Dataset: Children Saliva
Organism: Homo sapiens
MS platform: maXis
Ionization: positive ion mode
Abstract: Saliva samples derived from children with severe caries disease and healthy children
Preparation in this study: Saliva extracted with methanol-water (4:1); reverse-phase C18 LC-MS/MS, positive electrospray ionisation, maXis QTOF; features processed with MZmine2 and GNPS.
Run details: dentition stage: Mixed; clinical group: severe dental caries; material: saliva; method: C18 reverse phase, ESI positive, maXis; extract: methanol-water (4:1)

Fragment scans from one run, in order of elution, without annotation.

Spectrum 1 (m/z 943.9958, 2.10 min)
[943.9882,100], [826.1190,11], [659.0701,10], [758.6365,7], [461.9262,7], [751.8568,6]

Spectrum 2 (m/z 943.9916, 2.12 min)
[944.0005,100], [650.9576,14], [818.6732,10], [675.8167,9], [689.7313,8], [904.0160,8], [673.0776,7], [773.8940,7], [328.8108,6], [807.7664,6]

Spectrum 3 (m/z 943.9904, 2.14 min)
[934.7739,100], [748.0502,80], [125.0324,76], [676.9506,53], [719.9074,52], [902.2642,45], [922.0154,45], [696.8735,42], [713.0414,40], [662.3624,38], [928.7299,35], [756.4373,33], [755.4659,29], [821.2121,25]

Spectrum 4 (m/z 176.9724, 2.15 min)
[158.0017,100], [116.9790,34], [125.0062,34], [106.9903,29], [158.9607,14], [150.0107,11], [159.9472,11], [132.0067,10], [159.0371,10], [158.1156,10], [151.9736,10], [169.9724,9], [144.9534,8], [171.0263,8]

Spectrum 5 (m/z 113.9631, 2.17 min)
[113.9633,100], [114.0906,65], [114.1200,18], [114.1458,17], [114.0307,10], [114.0692,6]

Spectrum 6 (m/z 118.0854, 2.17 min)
[118.0864,100], [98.9603,14], [88.9496,10]

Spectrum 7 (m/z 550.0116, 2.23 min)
[538.4971,100], [526.9849,91], [527.9924,53], [527.4924,46], [115.9548,44], [525.9969,39], [517.9852,27], [540.5224,25], [506.9316,18], [537.5738,18], [538.9991,17], [359.9480,17], [334.8638,16], [116.9635,16]

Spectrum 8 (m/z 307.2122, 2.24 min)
[307.2133,100], [262.1256,21], [267.9138,20], [228.0307,20], [201.9254,18], [290.2070,17], [223.9828,15], [223.1229,15], [121.0191,15], [197.1204,14], [210.9499,14], [278.0645,14], [274.0527,3]

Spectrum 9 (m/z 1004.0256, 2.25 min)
[944.0048,100], [906.5092,32], [735.8815,25], [732.8138,24], [694.9849,24], [756.8054,22], [403.8806,22], [253.0735,21], [843.3887,19], [780.8919,18], [734.9210,18], [860.0647,18], [945.0378,17], [793.6396,17]

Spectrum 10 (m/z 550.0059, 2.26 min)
[526.9841,100], [527.4941,60], [538.4915,47], [540.5258,40], [517.0071,33], [460.1246,33], [542.8608,26], [531.0168,25], [115.9585,25], [515.1379,25], [508.9823,23], [528.9827,23], [509.4621,22], [95.0084,21]

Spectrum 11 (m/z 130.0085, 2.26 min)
[130.0078,100], [88.9808,69], [90.0036,50], [79.0007,37], [95.0458,31], [111.9662,28]

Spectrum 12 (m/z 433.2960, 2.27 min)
[433.2984,100], [327.1592,41], [223.1114,30], [163.0741,22], [179.0003,21], [387.1476,19], [327.0991,18], [347.0487,18], [164.9871,17], [366.0861,17], [202.9117,16], [247.0073,16], [328.1558,16], [258.9546,15]

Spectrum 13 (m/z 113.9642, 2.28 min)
[113.9648,100], [93.0036,27], [90.9467,18], [96.1141,14], [106.9907,11], [96.0428,11], [95.9728,4]

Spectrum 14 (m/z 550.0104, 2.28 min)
[526.9835,100], [527.4890,69], [537.5284,61], [321.9283,51], [538.5054,47], [539.0010,45], [184.9485,42], [115.9596,39], [388.0487,32], [401.9546,32], [207.9997,31], [505.1360,29], [299.0685,29], [517.9886,28]

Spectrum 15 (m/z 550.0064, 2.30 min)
[526.9966,100], [538.5019,80], [527.4960,35], [539.5148,27], [504.1933,24], [306.8380,24], [538.9967,23], [537.4883,22], [209.9633,20], [115.9590,20], [525.9958,19], [158.9627,19], [452.7313,19], [470.9921,19]

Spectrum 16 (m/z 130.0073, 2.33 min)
[111.9683,100], [130.0048,81], [88.9789,55], [78.9990,54], [84.9594,49]

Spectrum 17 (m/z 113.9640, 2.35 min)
[102.0114,100], [93.0021,97], [90.9439,84], [86.0593,54]

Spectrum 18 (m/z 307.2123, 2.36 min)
[307.2151,100], [137.0043,29], [171.0213,28], [205.1028,19], [113.9668,16], [183.2160,15], [188.9383,15], [172.0183,15], [264.9295,15], [153.0013,14], [241.1115,14], [283.8419,13], [277.8955,9], [205.2277,6]

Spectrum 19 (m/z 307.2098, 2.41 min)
[307.2110,100], [305.2411,23], [115.0740,22], [267.0015,17], [202.0531,17], [154.0031,14], [214.0598,13], [145.0505,12], [246.0408,12], [247.9309,12], [223.1196,11], [294.0988,10], [254.8828,7], [237.1349,6]

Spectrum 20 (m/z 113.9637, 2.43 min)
[113.9643,100], [90.9455,21], [104.0332,19], [80.9445,17]

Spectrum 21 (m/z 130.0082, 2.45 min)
[130.0074,100], [111.9714,31], [99.0147,20], [120.0283,18], [87.0773,4]

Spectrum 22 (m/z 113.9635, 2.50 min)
[113.9649,100], [102.0110,22], [100.9429,18], [90.9449,16]

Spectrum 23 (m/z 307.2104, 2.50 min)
[260.0656,100], [121.0198,83], [298.1342,72], [163.0777,55], [265.9933,53], [283.0131,43]

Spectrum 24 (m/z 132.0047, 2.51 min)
[89.0716,100], [85.0654,89], [117.9582,86], [121.9638,67], [120.0266,53], [100.0552,26]

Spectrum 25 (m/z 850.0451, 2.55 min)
[808.0011,100], [850.0497,34], [675.9752,25], [808.9965,10], [229.9344,8], [808.2662,7], [227.9263,6], [789.0591,6], [359.9604,6], [175.9864,6], [386.8466,6], [525.7558,5], [194.0069,5], [760.9203,5]

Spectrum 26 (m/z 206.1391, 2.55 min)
[206.1417,100], [186.9502,17], [181.9518,16], [107.0864,16], [167.0202,14], [158.9588,13], [187.9563,13], [128.9478,13], [163.9395,11], [170.1159,10], [188.1236,9], [105.0626,8], [105.9329,7], [144.9250,3]

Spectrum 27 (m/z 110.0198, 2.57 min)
[110.0212,100], [100.9456,44], [90.9469,28]

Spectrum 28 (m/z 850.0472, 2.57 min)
[808.0059,100], [850.0488,53], [808.9946,19], [543.9551,10], [331.9528,9], [648.1060,8], [447.1732,8], [335.6623,7], [327.1744,7], [299.9240,6], [287.9973,6], [319.9355,6], [379.3586,6], [715.8662,6]

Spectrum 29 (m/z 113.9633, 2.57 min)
[113.9627,100], [102.0082,20]

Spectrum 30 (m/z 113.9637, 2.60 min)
[113.9640,100], [84.0652,19]

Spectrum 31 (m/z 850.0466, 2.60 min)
[808.0010,100], [850.0477,43], [809.0121,14], [675.9753,13], [543.9596,10], [809.9926,7], [696.1200,7], [319.9297,6], [767.0063,5], [177.9819,5], [451.9602,4], [563.9549,4], [564.9552,4]

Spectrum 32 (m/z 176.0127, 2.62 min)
[158.0033,100], [106.9913,21], [116.9757,20], [133.0131,18], [159.0066,17], [102.0513,16], [128.9510,15], [133.9306,15], [131.9910,14], [151.9375,14], [108.9980,12], [135.9446,11], [158.9610,11], [140.1079,10]

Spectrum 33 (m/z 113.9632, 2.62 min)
[113.9641,100], [114.0994,42], [113.0743,26], [113.0596,24], [114.0490,8], [113.0399,5]

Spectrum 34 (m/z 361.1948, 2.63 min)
[163.0734,100], [207.0966,82], [285.1443,51], [267.1271,42], [279.9462,38], [206.0816,38], [299.1571,35], [195.1069,32], [314.1619,31], [193.0854,31], [225.1062,29], [223.1083,28], [257.1345,28], [238.1008,27]

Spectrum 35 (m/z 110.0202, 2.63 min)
[99.0124,100], [110.0199,92], [87.0051,60], [77.9975,47], [96.0119,30], [98.0147,25]

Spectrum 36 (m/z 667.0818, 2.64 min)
[622.0269,100], [623.0291,14], [540.0071,12], [248.9176,11], [155.0000,9], [622.0878,9], [160.0624,8], [331.9475,7], [163.0553,7], [229.9276,7], [265.9477,7], [351.9600,7], [646.9317,6], [624.0147,6]

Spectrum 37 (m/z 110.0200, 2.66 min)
[110.0221,100], [87.0046,57], [90.0072,22], [99.0142,19], [96.0093,11], [98.9943,10], [91.0001,7], [98.8538,4], [100.9360,3]

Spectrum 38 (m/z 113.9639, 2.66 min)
[113.9651,100], [90.9444,26]

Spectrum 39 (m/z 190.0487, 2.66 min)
[190.0516,100], [172.9610,54], [172.0428,46], [167.9749,44], [144.9798,39], [113.9674,37], [117.0324,36], [133.9587,36], [147.0466,36], [146.9900,34], [165.9755,27], [154.9785,26], [162.0540,25], [166.9690,25]

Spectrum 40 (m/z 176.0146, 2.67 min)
[158.0012,100], [106.9949,55], [133.9238,38], [158.9975,33], [125.0041,31], [116.9722,28], [76.0770,27], [144.0404,26], [151.9394,24], [158.9634,22], [141.0891,20], [138.9811,16], [128.9493,11], [162.0254,8]

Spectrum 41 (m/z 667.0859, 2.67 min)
[622.0314,100], [623.0330,46], [540.0114,26], [375.0634,13], [494.1474,10], [388.9194,10], [331.9448,10], [403.1227,10], [518.3509,9], [269.9369,9], [563.4844,9], [397.9794,8], [624.0167,8], [498.6894,8]

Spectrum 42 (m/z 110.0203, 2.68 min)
[110.0212,100], [87.0053,40], [99.0135,34], [96.0093,10], [100.0861,9], [99.0399,6]

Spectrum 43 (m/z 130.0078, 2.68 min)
[130.0088,100], [83.0851,35], [112.1190,31], [120.0269,25], [125.0034,24], [113.9598,23], [88.9802,22]

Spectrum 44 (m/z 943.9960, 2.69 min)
[943.9991,100], [495.8456,15], [942.3682,15], [234.9944,14], [469.7183,13], [668.4234,12], [889.3550,12], [417.9701,11], [337.1505,9], [573.0248,9], [827.9642,9], [392.9675,8], [633.1996,8], [528.7803,7]

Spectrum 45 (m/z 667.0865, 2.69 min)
[622.0245,100], [287.9452,14], [393.9712,11], [204.9740,11], [623.0414,10], [622.0839,9], [270.8986,9], [385.1474,9], [513.0866,8], [626.2129,8], [367.0033,8], [331.1369,8], [509.9910,7], [227.9260,7]

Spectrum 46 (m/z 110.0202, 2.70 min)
[110.0197,100], [99.0119,64], [87.0034,63], [96.0107,44], [90.0056,29], [79.0151,27], [81.9992,26], [108.0172,22], [107.9480,18], [89.0085,10]

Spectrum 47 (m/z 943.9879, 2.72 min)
[943.9915,100], [260.0735,21], [915.6965,18], [216.1280,18], [762.8792,16], [862.4387,13], [369.8902,13], [256.9341,12], [830.9137,10], [464.8672,9], [699.8614,7], [652.9176,7], [507.2828,7], [926.6560,5]

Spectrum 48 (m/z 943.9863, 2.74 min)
[943.9886,100], [810.0446,22], [596.5319,20], [725.8120,19], [643.0054,17], [679.7772,14], [512.0573,13], [885.4527,13], [696.0134,11], [832.8032,11], [473.9520,10], [896.8447,10], [925.7473,10], [577.0328,9]

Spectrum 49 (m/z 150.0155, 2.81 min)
[150.0117,100], [132.0054,28], [133.0960,21], [140.9484,21], [109.0356,18], [131.0524,16], [119.0862,16]

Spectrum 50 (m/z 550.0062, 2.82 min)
[526.9933,100], [115.9606,85], [538.9932,44], [133.9770,24], [271.0602,23], [538.4911,22], [432.7180,20], [496.9841,18], [548.3674,18], [527.5045,18], [537.0615,18], [484.0521,17], [529.0028,17], [505.9673,16]

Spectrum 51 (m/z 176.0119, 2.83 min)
[158.0031,100], [106.9904,43], [176.0152,41], [135.9451,21], [128.9476,20], [157.1241,16], [96.9626,16], [130.0077,13], [116.9760,6]

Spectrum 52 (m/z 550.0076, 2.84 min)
[526.9918,100], [538.5041,83], [527.9890,38], [527.4993,32], [509.4839,28], [538.0203,19], [113.9711,19], [115.9592,19], [115.9368,18], [511.0986,18], [539.5104,18], [304.9377,15], [207.0342,14], [314.2057,14]

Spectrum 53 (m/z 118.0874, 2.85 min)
[118.0846,100], [107.5226,18], [113.9645,15]

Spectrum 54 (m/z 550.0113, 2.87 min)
[526.9896,100], [538.5113,32], [166.9398,16], [503.9824,14], [250.9112,14], [272.0354,14], [374.7885,13], [229.9218,12], [177.0762,12], [550.0165,12], [246.9195,12], [245.8822,12], [454.0306,11], [507.9882,11]

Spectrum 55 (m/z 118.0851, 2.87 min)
[118.0857,100], [93.9843,28], [108.0181,25]

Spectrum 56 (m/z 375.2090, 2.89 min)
[163.0737,100], [267.1315,82], [207.0975,74], [343.1783,71], [195.0972,47], [177.0857,42], [283.1491,32], [165.0892,32], [311.1561,29], [285.1447,24], [361.1931,22], [239.1252,19], [208.0971,19], [268.1328,18]

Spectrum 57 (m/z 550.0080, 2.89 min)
[115.9583,100], [538.5007,98], [526.9894,60], [527.4860,53], [539.0032,39], [228.9172,34], [531.5119,32], [508.9874,31], [416.0423,27], [168.9393,27], [113.9706,27], [427.2275,26], [184.9499,24], [523.2409,24]

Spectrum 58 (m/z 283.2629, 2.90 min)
[283.2666,100], [213.1278,48], [247.2390,39], [85.1037,39], [100.1208,38], [230.0436,33], [245.2443,31], [261.8127,28], [265.1789,27], [216.9710,23], [261.0000,22], [257.0565,15], [257.0971,7]

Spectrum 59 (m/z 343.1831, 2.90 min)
[163.0725,100], [165.0893,48], [239.1259,37], [207.0987,33], [267.1306,30], [195.0978,20], [206.0752,17], [164.0750,17], [177.0776,14], [235.1060,13], [283.1546,13], [275.0179,13], [341.2918,12], [240.1383,12]

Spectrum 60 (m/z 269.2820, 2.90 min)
[269.2813,100], [95.0470,31], [251.0806,25], [228.9581,24], [97.0999,19], [111.1142,18], [247.0493,18], [170.1587,14], [250.1454,5]
